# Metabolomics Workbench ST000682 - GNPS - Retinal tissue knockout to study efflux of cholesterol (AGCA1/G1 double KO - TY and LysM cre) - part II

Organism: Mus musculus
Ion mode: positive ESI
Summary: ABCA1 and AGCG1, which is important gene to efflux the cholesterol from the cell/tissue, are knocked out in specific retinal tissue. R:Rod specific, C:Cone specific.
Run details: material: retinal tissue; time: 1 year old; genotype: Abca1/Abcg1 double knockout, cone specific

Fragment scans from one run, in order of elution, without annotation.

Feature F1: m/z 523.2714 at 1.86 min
510.3506 999
184.0731 775
523.2724 346
492.3472 262
59.0633 261
327.2887 82
433.2757 35
466.1906 19
511.3577 14
508.7446 13
504.3335 12
463.2809 10
339.2938 10

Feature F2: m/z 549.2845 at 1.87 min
510.3539 999
59.0631 716
523.2744 653
184.0738 410
522.3549 357
492.3488 313
532.2778 217
523.3604 173
490.2426 164
119.0863 98
327.2899 67
435.1718 51
104.1079 45
120.0889 42

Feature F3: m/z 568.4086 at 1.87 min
510.3570 999
549.3015 155
184.0734 124
568.4097 123
492.3462 61
523.2717 17
104.1077 17
532.2806 12
490.2426 10

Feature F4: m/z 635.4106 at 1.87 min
510.3571 999
635.4149 215
184.0731 183
492.3462 82
568.4082 73
549.2957 56
327.2927 11

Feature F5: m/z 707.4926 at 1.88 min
702.5386 999
503.3069 191
707.4899 138
510.3573 78
635.4146 52
177.1116 28
133.0855 25
685.5135 19

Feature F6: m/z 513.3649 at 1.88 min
513.3639 999
457.1501 725
184.0739 139
186.0777 127
185.0769 72
495.3614 52
493.3434 35
250.9885 27
187.0791 25
327.2006 24
104.1075 20
59.0639 17
125.0018 15
127.0030 14

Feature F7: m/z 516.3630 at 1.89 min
516.3652 999
513.3648 986
457.1509 832
457.2910 270
513.2175 245
184.0733 107
186.0787 85
495.3581 77
185.0771 56
327.2892 34
104.1090 29
187.0798 22
499.3068 20
413.2576 19

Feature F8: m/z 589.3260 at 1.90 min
575.4138 999
589.3282 416
526.4321 234
575.3094 88
59.0635 72
327.2032 55
297.2431 25
509.4046 21
279.1630 11

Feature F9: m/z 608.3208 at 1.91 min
608.3250 999
575.4149 420
589.3278 395
526.4332 98
548.3040 88
492.2787 63
575.3089 39
104.1072 31
463.2155 29
433.1981 23
489.2314 22
327.2094 16
531.2698 11
451.2126 10

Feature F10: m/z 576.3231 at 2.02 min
576.3251 999
531.2712 165
88.1133 162
119.0861 50
397.2027 25
263.1285 24
133.0650 13
411.1820 13
574.4924 8
307.1191 7

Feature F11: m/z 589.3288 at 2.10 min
589.3295 999
553.2598 244
59.0637 141
531.2773 57
587.4517 17
456.1414 11
512.2064 7

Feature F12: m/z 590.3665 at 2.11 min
59.0636 999
531.2751 450
102.1287 209
119.0861 198
60.0658 95
553.2566 95
397.2012 83
588.4508 78
263.1276 71
532.2746 57
133.0653 50

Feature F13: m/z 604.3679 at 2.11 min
590.3326 999
604.3631 270
589.3251 165
74.0984 59
531.2734 55
263.1255 13
119.0859 11

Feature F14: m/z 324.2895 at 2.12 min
191.1780 999
289.2522 507
135.1195 212
115.0738 75
121.1074 43
149.1382 41
59.0528 38
165.1239 37
137.1340 36
307.2167 31
163.1506 28
215.1876 26
133.1023 26
95.0860 25

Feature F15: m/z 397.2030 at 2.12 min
119.0853 999
191.1797 503
397.2007 446
289.2531 224
263.1266 110
135.0800 96
133.0653 88
366.2649 74
366.2801 52
288.2451 41
279.0963 38
129.0559 38
217.1174 36
366.2269 32

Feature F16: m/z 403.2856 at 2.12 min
397.2033 999
191.1804 513
403.2852 484
289.2540 309
366.2587 207
263.1250 191
324.2973 98
133.1030 82
293.2286 77
380.2841 76
311.2298 76
119.0857 65
269.2304 64
241.1237 64

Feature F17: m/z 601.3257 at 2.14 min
601.3257 999
511.1994 738
71.0617 497
455.1350 479
487.3606 454
482.4031 449
511.3558 445
596.2819 162
487.2397 138
465.3813 129
283.1785 123
184.0724 82
493.3491 39
235.1103 32

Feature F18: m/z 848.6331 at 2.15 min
716.5508 999
618.3748 256
503.3024 220
632.3875 201
177.1121 32
133.0846 28
699.5262 24
635.3941 12
283.1811 11

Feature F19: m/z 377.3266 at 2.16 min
195.1229 999
321.0337 416
313.2021 408
133.0866 314
331.2166 312
147.0181 273
89.0612 246
295.1910 152
336.2247 148
128.0604 131
177.1182 115
274.9868 73
147.0269 67
359.2873 63

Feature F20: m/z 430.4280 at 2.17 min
195.1232 999
377.3273 774
430.4270 547
394.3539 411
386.4013 215
133.0864 77
177.1113 64
151.0965 51
313.1948 11

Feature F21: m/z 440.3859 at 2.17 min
430.4238 999
377.3269 627
195.1224 510
394.3543 390
386.4012 195
440.3878 150
239.1483 66
133.0850 61
241.1549 61
430.3720 60
423.3654 60
240.1559 52
298.3502 36
134.0906 31

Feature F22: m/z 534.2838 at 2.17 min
430.4252 999
377.3281 636
534.2804 387
195.1234 358
394.3511 340
119.0858 308
440.3839 246
120.0890 208
386.3967 126
433.1593 119
423.3605 117
241.1511 104
440.3271 87
440.2938 86

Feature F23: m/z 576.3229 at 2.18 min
569.2325 999
531.2757 341
576.3273 331
119.0858 69
263.1289 69
88.1135 56
397.2017 40
411.1811 26
133.0655 19
509.1928 16
567.4145 11

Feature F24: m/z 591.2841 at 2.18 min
569.2339 999
576.3308 568
531.2726 426
59.0634 359
263.1286 84
60.0649 55
397.2026 49
532.2780 45
119.0861 34
411.1823 31
533.2798 15
133.0647 15
307.1212 15
589.4526 13

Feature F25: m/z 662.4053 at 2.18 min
591.3355 999
569.2299 296
576.3298 139
531.2776 117
132.1386 80
132.1126 24
532.2734 20
263.1286 15
397.2067 14
645.3519 12

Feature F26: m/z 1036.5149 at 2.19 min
672.5287 999
459.2820 215
531.2749 178
591.3312 144
548.3005 96
1036.5159 87
569.2317 36
177.1134 30
133.0862 23
655.4981 22
576.3309 19
119.0860 14
662.4034 12
397.2072 11

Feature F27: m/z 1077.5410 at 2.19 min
672.5258 999
531.2748 531
589.3261 358
548.3032 180
459.2822 175
1036.5212 146
591.3386 139
547.2695 41
397.1993 28
655.5161 25
569.2236 24
415.2569 18
489.2128 17
576.3195 17

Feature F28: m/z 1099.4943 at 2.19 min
569.2302 999
672.5256 331
1099.5018 311
589.3268 219
531.2747 144
1036.5120 53
459.2791 49
548.3003 48
591.3347 38
547.2655 22
1077.5422 18

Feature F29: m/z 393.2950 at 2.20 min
149.0230 999
329.1786 211
59.0631 109
162.1285 54
150.0305 52
347.1877 39
328.1730 38
153.0559 26
375.3218 20
151.0293 13

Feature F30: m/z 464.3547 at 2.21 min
393.3001 999
171.1402 678
149.0244 439
329.1836 203
393.2598 181
88.1123 174
464.3525 152
352.2104 109
393.2238 107
292.3049 71
393.2029 66
393.1902 63
347.1824 62
310.3070 58
